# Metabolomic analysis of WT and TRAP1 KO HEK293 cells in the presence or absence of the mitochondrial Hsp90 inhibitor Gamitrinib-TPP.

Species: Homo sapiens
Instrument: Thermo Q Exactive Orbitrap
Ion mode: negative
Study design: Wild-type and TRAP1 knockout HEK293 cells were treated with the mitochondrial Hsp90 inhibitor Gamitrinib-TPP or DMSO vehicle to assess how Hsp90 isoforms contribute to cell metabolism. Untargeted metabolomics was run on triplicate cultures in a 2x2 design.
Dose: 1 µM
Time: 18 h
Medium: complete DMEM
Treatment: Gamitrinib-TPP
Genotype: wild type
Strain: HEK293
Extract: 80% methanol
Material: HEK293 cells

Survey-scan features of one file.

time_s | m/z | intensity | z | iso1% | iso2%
619 | 154.062 | 1.5e7 | 1 | 6 | 1
619 | 200.054 | 2.1e6 | 1 | 7 | -
619 | 259.091 | 1.2e6 | 1 | 9 | -
619 | 115.040 | 7.2e5 | - | - | -
620 | 295.102 | 4.3e5 | 1 | 16 | -
620 | 118.047 | 3.8e5 | - | - | -
622 | 245.043 | 3.7e6 | 1 | 7 | 2
624 | 112.999 | 1.4e6 | - | - | -
624 | 292.016 | 1.4e6 | - | - | -
624 | 167.021 | 1.1e6 | 1 | 6 | -
624 | 288.076 | 7.7e5 | 1 | 10 | -
624 | 94.981 | 3.6e5 | - | - | -
625 | 89.024 | 6.6e6 | - | - | -
625 | 304.071 | 5.6e5 | 1 | 8 | -
625 | 232.979 | 4.5e5 | - | - | -
627 | 155.002 | 4.8e6 | 1 | 3 | 1
627 | 206.011 | 3.5e5 | - | - | -
628 | 297.973 | 5.7e5 | - | - | -
630 | 110.976 | 3.9e5 | - | - | -
631 | 130.957 | 2.5e6 | - | - | -
631 | 405.119 | 6.0e5 | - | - | -
633 | 215.033 | 2.7e7 | 1 | 7 | 33
633 | 181.966 | 2.4e6 | - | - | -
633 | 98.967 | 2.0e6 | - | - | -
633 | 286.912 | 1.7e6 | - | - | -
633 | 249.022 | 1.7e6 | - | - | -
633 | 130.062 | 1.2e6 | - | - | -
633 | 183.963 | 9.2e5 | - | - | -
633 | 320.092 | 9.2e5 | 1 | 13 | -
633 | 166.039 | 4.5e5 | - | - | -
633 | 94.991 | 3.5e5 | - | - | -
634 | 108.013 | 2.5e6 | 1 | 2 | 5
634 | 130.889 | 1.3e6 | 1 | 11 | 40
634 | 288.909 | 7.2e5 | - | - | -
634 | 336.899 | 5.0e5 | - | - | -
634 | 126.012 | 5.0e5 | - | - | -
634 | 232.925 | 4.7e5 | - | - | -
635 | 94.925 | 1.7e6 | - | - | -
635 | 112.999 | 1.5e6 | - | - | -
635 | 79.957 | 3.8e5 | - | - | -
636 | 92.928 | 2.3e6 | - | - | -
636 | 145.054 | 1.3e6 | - | - | -
636 | 124.011 | 4.5e5 | 1 | 14 | -
636 | 87.973 | 3.8e5 | - | - | -
637 | 140.976 | 6.4e5 | - | - | -
637 | 276.932 | 5.8e5 | - | - | -
637 | 258.921 | 5.8e5 | - | - | -
637 | 193.979 | 4.9e5 | - | - | -
639 | 124.007 | 6.5e7 | 1 | 3 | 6
639 | 252.942 | 1.7e6 | - | - | -
639 | 145.107 | 8.2e5 | - | - | -
639 | 254.939 | 7.2e5 | - | - | -
639 | 125.007 | 6.7e5 | - | - | -
639 | 130.051 | 6.0e5 | - | - | -
639 | 142.973 | 5.9e5 | - | - | -
639 | 70.946 | 5.1e5 | - | - | -
639 | 384.078 | 4.2e5 | - | - | -
640 | 280.104 | 3.5e7 | 1 | 10 | 2
640 | 250.093 | 2.9e6 | 1 | 10 | -
640 | 330.919 | 2.8e6 | 1 | 29 | 45
640 | 377.086 | 2.3e6 | 1 | 9 | 29
640 | 316.080 | 1.4e6 | - | - | -
640 | 198.954 | 1.2e6 | - | - | -
640 | 286.070 | 9.9e5 | 1 | 14 | 32
640 | 329.923 | 8.4e5 | - | - | -
640 | 165.040 | 6.8e5 | - | - | -
640 | 195.976 | 6.5e5 | - | - | -
640 | 72.943 | 6.2e5 | - | - | -
640 | 251.945 | 5.1e5 | - | - | -
640 | 96.988 | 5.0e5 | - | - | -
640 | 218.941 | 5.0e5 | - | - | -
640 | 318.078 | 4.4e5 | - | - | -
640 | 253.942 | 3.9e5 | - | - | -
640 | 236.078 | 3.9e5 | - | - | -
640 | 197.958 | 3.6e5 | - | - | -
640 | 79.957 | 3.4e5 | - | - | -
641 | 271.004 | 2.9e6 | - | - | -
641 | 236.114 | 3.9e5 | - | - | -
641 | 184.039 | 3.5e5 | - | - | -
641 | 145.080 | 3.5e5 | - | - | -
641 | 220.938 | 3.2e5 | - | - | -
642 | 160.062 | 3.9e6 | 1 | 6 | -
642 | 145.067 | 2.8e6 | - | - | -
642 | 312.909 | 2.3e6 | 1 | 24 | 44
642 | 145.109 | 1.3e6 | - | - | -
642 | 94.991 | 1.1e6 | - | - | -
642 | 275.054 | 5.8e5 | - | - | -
642 | 176.056 | 5.7e5 | - | - | -
642 | 173.082 | 5.7e5 | - | - | -
642 | 270.077 | 5.7e5 | - | - | -
642 | 418.001 | 3.5e5 | - | - | -
643 | 308.099 | 1.3e6 | 1 | 16 | -
643 | 109.041 | 1.0e6 | - | - | -
643 | 378.099 | 7.1e5 | - | - | -
643 | 234.931 | 6.0e5 | - | - | -
644 | 145.062 | 4.8e8 | 1 | 6 | 1
644 | 181.039 | 1.6e7 | 1 | 6 | 36
644 | 127.051 | 1.4e7 | 1 | 5 | -
644 | 98.967 | 2.3e6 | - | - | -
644 | 88.004 | 1.4e6 | - | - | -
644 | 112.986 | 1.2e6 | - | - | -
644 | 292.059 | 8.1e5 | - | - | -
644 | 311.912 | 6.4e5 | - | - | -
644 | 350.017 | 4.9e5 | - | - | -
646 | 128.035 | 9.9e6 | 1 | 6 | -
646 | 146.059 | 3.7e6 | 1 | 5 | -
646 | 125.036 | 1.4e6 | 1 | 7 | -
646 | 291.131 | 7.6e5 | 1 | 18 | -
646 | 226.986 | 3.3e5 | - | - | -
646 | 224.988 | 3.2e5 | - | - | -
647 | 145.056 | 3.1e6 | - | - | -
647 | 112.999 | 1.9e6 | - | - | -
647 | 174.964 | 7.6e5 | - | - | -
647 | 211.931 | 7.3e5 | - | - | -
647 | 174.947 | 5.1e5 | - | - | -
647 | 80.917 | 5.1e5 | - | - | -
647 | 78.919 | 4.9e5 | - | - | -
647 | 259.016 | 3.3e5 | - | - | -
648 | 112.986 | 1.3e6 | - | - | -
649 | 203.021 | 2.6e6 | 1 | 6 | 31
649 | 146.046 | 6.4e5 | - | - | -
649 | 132.946 | 4.9e5 | - | - | -
649 | 313.113 | 3.5e5 | - | - | -
649 | 116.973 | 3.4e5 | - | - | -
650 | 208.935 | 2.0e7 | 1 | 0 | 41
650 | 96.970 | 8.4e6 | - | - | -
650 | 98.967 | 3.0e6 | - | - | -
650 | 260.979 | 7.9e5 | - | - | -
650 | 217.083 | 4.6e5 | - | - | -
650 | 328.081 | 3.2e5 | - | - | -
651 | 209.934 | 2.0e6 | 1 | 12 | -
651 | 94.925 | 1.7e6 | - | - | -
651 | 87.009 | 1.5e6 | - | - | -
651 | 316.115 | 8.0e5 | 1 | 14 | -
651 | 262.976 | 5.2e5 | - | - | -
651 | 292.104 | 4.1e5 | 1 | 8 | -
653 | 168.043 | 2.1e6 | 1 | 4 | -
653 | 212.928 | 5.1e5 | - | - | -
654 | 195.051 | 3.4e6 | 1 | 6 | 2
654 | 129.056 | 6.1e5 | 1 | 10 | -
654 | 96.922 | 3.2e5 | - | - | -
655 | 131.046 | 8.4e6 | 1 | 4 | -
655 | 282.065 | 1.6e6 | 1 | 11 | 4
655 | 214.049 | 1.1e6 | 1 | 6 | 32
655 | 318.042 | 1.1e6 | 1 | 10 | 33
655 | 113.036 | 7.3e5 | - | - | -
655 | 114.020 | 7.2e5 | - | - | -
656 | 89.024 | 4.4e6 | - | - | -
657 | 130.957 | 2.9e6 | - | - | -
657 | 132.954 | 1.1e6 | - | - | -
657 | 127.015 | 9.6e5 | - | - | -
660 | 141.017 | 3.2e6 | - | - | -
662 | 698.088 | 5.3e5 | 1 | 27 | 34
663 | 307.115 | 2.9e7 | 1 | 12 | 2
663 | 89.024 | 4.4e6 | - | - | -
663 | 343.091 | 4.1e6 | 1 | 14 | 33
663 | 74.025 | 2.4e6 | 1 | 4 | -
663 | 187.073 | 1.8e6 | 1 | 9 | 8
663 | 88.004 | 1.5e6 | - | - | -
663 | 305.045 | 1.2e6 | 1 | 10 | 5
663 | 115.040 | 7.6e5 | - | - | -
663 | 540.054 | 4.3e5 | 1 | 17 | -
665 | 662.108 | 9.6e5 | 1 | 25 | 6
665 | 365.073 | 6.9e5 | 1 | 14 | 35
665 | 615.243 | 3.6e5 | 1 | 29 | -
666 | 318.077 | 4.3e5 | 1 | 13 | -
671 | 270.066 | 1.0e6 | 1 | 8 | 5
672 | 272.055 | 1.1e6 | 1 | 9 | 36
673 | 104.035 | 3.6e6 | 1 | 3 | -
673 | 101.024 | 7.3e5 | - | - | -
673 | 161.994 | 5.2e5 | - | - | -
675 | 278.001 | 6.9e5 | - | - | -
676 | 236.078 | 6.6e6 | 1 | 8 | 1
676 | 116.035 | 1.5e6 | 1 | 5 | -
676 | 112.986 | 9.1e5 | - | - | -
676 | 174.088 | 5.9e5 | 1 | 7 | -
677 | 141.017 | 5.0e6 | - | - | -
677 | 145.062 | 2.6e6 | - | - | -
678 | 328.115 | 5.4e5 | 1 | 12 | -
681 | 266.088 | 2.5e6 | 1 | 11 | 2
681 | 346.056 | 3.7e5 | 1 | 12 | -
684 | 155.002 | 4.6e6 | - | - | -
684 | 635.149 | 6.9e5 | 1 | 28 | 10
684 | 321.088 | 4.9e5 | - | - | -
686 | 328.059 | 1.7e6 | 1 | 12 | 5
686 | 304.061 | 5.1e5 | 1 | 11 | 95
687 | 306.077 | 7.3e7 | 1 | 11 | 4
687 | 613.166 | 1.2e6 | 1 | 28 | 9
688 | 242.080 | 4.9e6 | 1 | 7 | 1
688 | 168.043 | 2.5e6 | 1 | 5 | -
688 | 272.089 | 4.2e5 | - | - | -
689 | 143.108 | 6.2e5 | - | - | -
689 | 489.143 | 3.4e5 | 1 | 17 | -
693 | 146.046 | 2.6e8 | - | - | -
693 | 154.028 | 5.9e5 | - | - | -
694 | 87.009 | 1.3e6 | - | - | -
694 | 166.994 | 1.2e6 | - | - | -
694 | 593.147 | 7.6e5 | 1 | 30 | 9
694 | 129.056 | 5.9e5 | - | - | -
695 | 112.999 | 1.6e6 | - | - | -
695 | 329.112 | 6.9e5 | 1 | 12 | -
695 | 87.020 | 5.1e5 | - | - | -
696 | 102.056 | 1.4e6 | 1 | 6 | -
696 | 146.037 | 8.2e5 | - | - | -
696 | 97.041 | 6.3e5 | - | - | -
696 | 146.055 | 5.0e5 | - | - | -
696 | 146.034 | 4.4e5 | - | - | -
697 | 147.043 | 1.2e6 | 1 | 6 | -
697 | 115.040 | 7.6e5 | - | - | -
699 | 146.046 | 3.4e8 | 1 | 6 | 1
699 | 128.035 | 1.9e7 | 1 | 5 | 1
699 | 152.002 | 2.1e6 | 1 | 4 | 4
699 | 308.099 | 2.0e6 | 1 | 13 | -
700 | 286.060 | 3.0e7 | 1 | 9 | 4
700 | 168.028 | 1.3e6 | - | - | -
700 | 228.049 | 1.0e6 | 1 | 10 | -
700 | 127.015 | 9.7e5 | - | - | -
700 | 124.007 | 9.2e5 | - | - | -
700 | 145.062 | 7.9e5 | - | - | -
700 | 293.099 | 6.4e5 | 1 | 18 | -
700 | 98.025 | 4.8e5 | - | - | -
700 | 204.005 | 4.5e5 | - | - | -
700 | 116.072 | 3.7e5 | - | - | -
701 | 315.081 | 4.1e6 | 1 | 11 | 2
701 | 166.018 | 1.9e6 | 1 | 6 | 5
701 | 146.000 | 7.7e5 | 1 | 7 | -
701 | 146.094 | 5.9e5 | - | - | -
701 | 331.055 | 3.4e5 | - | - | -
702 | 455.096 | 9.0e5 | 1 | 12 | -
702 | 337.063 | 8.9e5 | - | - | -
704 | 160.062 | 8.4e5 | 1 | 8 | -
704 | 320.011 | 8.1e5 | 1 | 13 | 8
709 | 301.065 | 5.3e5 | 1 | 11 | -
711 | 218.067 | 9.3e5 | 1 | 8 | -
711 | 275.089 | 4.6e5 | 1 | 11 | -
712 | 302.100 | 9.9e5 | 1 | 11 | -
712 | 112.986 | 8.8e5 | - | - | -
712 | 101.024 | 8.6e5 | - | - | -
713 | 155.002 | 4.7e6 | - | - | -
713 | 119.035 | 4.3e6 | - | - | -
713 | 88.040 | 5.1e5 | - | - | -
713 | 116.035 | 3.9e5 | - | - | -
713 | 115.004 | 3.8e5 | - | - | -
714 | 132.030 | 3.6e7 | 1 | 5 | 1
714 | 231.062 | 3.8e6 | 1 | 9 | 2
714 | 112.999 | 1.6e6 | - | - | -
714 | 130.087 | 6.0e5 | - | - | -
715 | 161.046 | 1.2e6 | - | - | -
715 | 115.040 | 7.6e5 | - | - | -
717 | 110.985 | 5.1e5 | - | - | -
718 | 97.041 | 7.6e5 | - | - | -
719 | 141.017 | 7.2e6 | - | - | -
719 | 145.051 | 6.6e5 | - | - | -
719 | 170.046 | 4.9e5 | - | - | -
720 | 188.057 | 3.0e7 | 1 | 8 | 1
720 | 273.038 | 2.2e6 | 1 | 9 | 2
720 | 367.105 | 7.4e5 | 1 | 13 | -
720 | 115.040 | 7.1e5 | - | - | -
720 | 283.030 | 6.6e5 | 1 | 8 | -
720 | 144.067 | 3.9e5 | 1 | 9 | -
720 | 217.003 | 3.6e5 | - | - | -
722 | 239.077 | 4.7e7 | 1 | 9 | 2
722 | 179.056 | 3.1e7 | 1 | 7 | 1
722 | 261.073 | 3.0e6 | 1 | 10 | 2
722 | 225.062 | 1.5e6 | 1 | 8 | 3
722 | 468.130 | 1.0e6 | 1 | 18 | 4
723 | 308.099 | 4.4e6 | 1 | 12 | 2
723 | 161.046 | 2.2e6 | 1 | 7 | -
723 | 87.009 | 1.3e6 | - | - | -
724 | 215.033 | 2.7e7 | 1 | 7 | 32
724 | 89.024 | 4.2e6 | - | - | -
724 | 145.062 | 5.3e5 | - | - | -
724 | 361.007 | 3.7e5 | - | - | -
725 | 208.935 | 2.4e6 | - | - | -
725 | 210.932 | 9.7e5 | - | - | -
725 | 201.026 | 6.1e5 | - | - | -
727 | 141.017 | 7.3e6 | 1 | 4 | -
727 | 154.062 | 3.6e5 | - | - | -
728 | 112.986 | 8.9e5 | - | - | -
728 | 223.020 | 4.4e5 | - | - | -
729 | 172.958 | 2.9e6 | - | - | -
729 | 232.979 | 6.6e5 | - | - | -
731 | 200.057 | 4.3e5 | 1 | 9 | -
732 | 130.051 | 1.1e6 | - | - | -
734 | 171.007 | 3.3e6 | 1 | 4 | 1
734 | 99.006 | 4.3e5 | - | - | -
736 | 114.020 | 1.1e6 | - | - | -
736 | 156.030 | 3.4e5 | - | - | -
737 | 115.040 | 6.9e5 | - | - | -
738 | 78.959 | 3.4e5 | - | - | -
738 | 243.042 | 3.2e5 | - | - | -
740 | 174.041 | 8.4e7 | 1 | 7 | 1
740 | 130.051 | 1.8e6 | 1 | 6 | -
740 | 114.020 | 1.2e6 | 1 | 5 | -
740 | 175.038 | 3.2e5 | - | - | -
741 | 98.025 | 4.1e5 | - | - | -
743 | 115.040 | 7.2e5 | - | - | -
743 | 131.035 | 4.0e5 | - | - | -
744 | 221.060 | 8.1e6 | 1 | 7 | 5
744 | 89.025 | 3.9e6 | - | - | -
744 | 112.986 | 8.2e5 | - | - | -
746 | 468.130 | 2.6e6 | 1 | 19 | 3
746 | 166.994 | 1.2e6 | - | - | -
746 | 443.047 | 5.5e5 | - | - | -
746 | 432.096 | 4.9e5 | 1 | 12 | -
747 | 210.029 | 2.8e7 | 1 | 5 | 1
747 | 96.970 | 4.7e6 | - | - | -
747 | 192.018 | 2.9e6 | 1 | 4 | -
747 | 421.065 | 2.2e6 | 1 | 8 | 3
747 | 78.959 | 2.1e6 | - | - | -
747 | 632.106 | 4.9e5 | 1 | 17 | -
747 | 98.025 | 4.5e5 | 1 | 6 | -
748 | 232.011 | 1.5e6 | - | - | -
748 | 101.024 | 8.4e5 | - | - | -
748 | 273.038 | 3.7e5 | - | - | -
748 | 120.981 | 3.7e5 | - | - | -
751 | 112.986 | 8.4e5 | - | - | -
752 | 87.009 | 1.2e6 | - | - | -
752 | 288.006 | 9.9e5 | - | - | -
753 | 426.023 | 2.8e6 | 1 | 12 | 3
753 | 194.013 | 2.1e6 | - | - | -
753 | 607.081 | 2.0e6 | - | - | -
753 | 613.146 | 5.6e5 | 1 | 22 | 7
754 | 333.060 | 1.5e6 | 1 | 11 | -
754 | 302.534 | 1.4e6 | 2 | 18 | -
754 | 203.068 | 8.1e5 | 1 | 9 | -
754 | 246.968 | 5.1e5 | - | - | -
756 | 383.113 | 1.1e6 | 1 | 16 | 4
756 | 168.991 | 5.4e5 | - | - | -
756 | 167.997 | 4.0e5 | - | - | -
756 | 628.062 | 3.3e5 | 1 | 20 | -
757 | 112.041 | 1.0e6 | 1 | 7 | -
757 | 190.018 | 9.3e5 | - | - | -
758 | 606.078 | 9.7e6 | - | - | -
758 | 252.925 | 1.4e6 | - | - | -
758 | 234.914 | 7.0e5 | - | - | -
758 | 229.012 | 6.1e5 | 1 | 6 | -
758 | 608.083 | 4.9e5 | 1 | 18 | -
758 | 330.902 | 4.5e5 | - | - | -
758 | 312.891 | 4.3e5 | - | - | -
758 | 319.037 | 3.2e5 | - | - | -
759 | 254.914 | 3.6e6 | - | - | -
759 | 314.880 | 1.3e6 | - | - | -
759 | 236.903 | 4.3e5 | - | - | -
761 | 166.994 | 1.1e6 | - | - | -
761 | 394.846 | 4.0e5 | - | - | -
762 | 287.995 | 6.1e5 | - | - | -
762 | 326.989 | 4.3e5 | - | - | -
763 | 127.015 | 9.6e5 | - | - | -
763 | 135.945 | 6.4e5 | - | - | -
763 | 92.026 | 5.8e5 | - | - | -
764 | 194.938 | 5.5e5 | - | - | -
766 | 96.970 | 6.6e7 | 1 | 0 | 1
766 | 117.019 | 4.5e6 | 1 | 4 | -
766 | 147.030 | 1.7e6 | 1 | 5 | -
766 | 414.846 | 1.1e6 | 1 | 7 | -
766 | 143.108 | 5.8e5 | - | - | -
766 | 158.925 | 3.4e5 | - | - | -
767 | 194.947 | 6.8e7 | 1 | 0 | 2
767 | 176.936 | 2.3e7 | 1 | 0 | 1
767 | 292.924 | 1.8e7 | 1 | 1 | 3
767 | 78.959 | 4.0e6 | - | - | -
767 | 512.823 | 2.0e6 | 1 | 6 | 5
767 | 132.946 | 1.0e6 | - | - | -
767 | 196.895 | 5.2e5 | - | - | -
767 | 198.918 | 3.4e5 | - | - | -
767 | 134.943 | 3.3e5 | - | - | -
768 | 390.901 | 2.2e6 | - | - | -
768 | 610.805 | 6.9e5 | - | - | -
768 | 488.878 | 5.1e5 | - | - | -
770 | 156.991 | 4.8e5 | - | - | -
770 | 194.955 | 3.5e5 | - | - | -
771 | 216.928 | 1.3e6 | - | - | -
772 | 178.973 | 1.7e6 | - | - | -
773 | 96.970 | 6.5e7 | - | - | -
773 | 89.024 | 4.0e6 | - | - | -
773 | 314.906 | 1.2e6 | - | - | -
773 | 115.040 | 7.7e5 | - | - | -
773 | 510.860 | 3.9e5 | - | - | -
775 | 127.015 | 9.7e5 | - | - | -
776 | 242.985 | 3.2e5 | - | - | -
777 | 412.883 | 1.2e6 | - | - | -
777 | 117.019 | 1.0e6 | - | - | -
777 | 259.022 | 5.3e5 | 1 | 9 | -
777 | 145.014 | 4.6e5 | - | - | -
780 | 115.040 | 7.3e5 | - | - | -
780 | 135.945 | 7.0e5 | - | - | -
780 | 87.020 | 5.0e5 | - | - | -
780 | 92.975 | 3.5e5 | - | - | -
781 | 87.009 | 1.3e6 | - | - | -
781 | 112.986 | 8.2e5 | - | - | -
782 | 96.970 | 4.1e7 | - | - | -
785 | 111.020 | 3.5e5 | - | - | -
789 | 101.024 | 1.4e6 | - | - | -
790 | 145.014 | 6.4e6 | 1 | 6 | -
790 | 334.880 | 1.8e6 | - | - | -
790 | 242.991 | 4.0e5 | 1 | 7 | -
790 | 289.033 | 4.0e5 | 1 | 7 | -
794 | 127.015 | 9.1e5 | - | - | -
795 | 89.025 | 3.7e6 | - | - | -
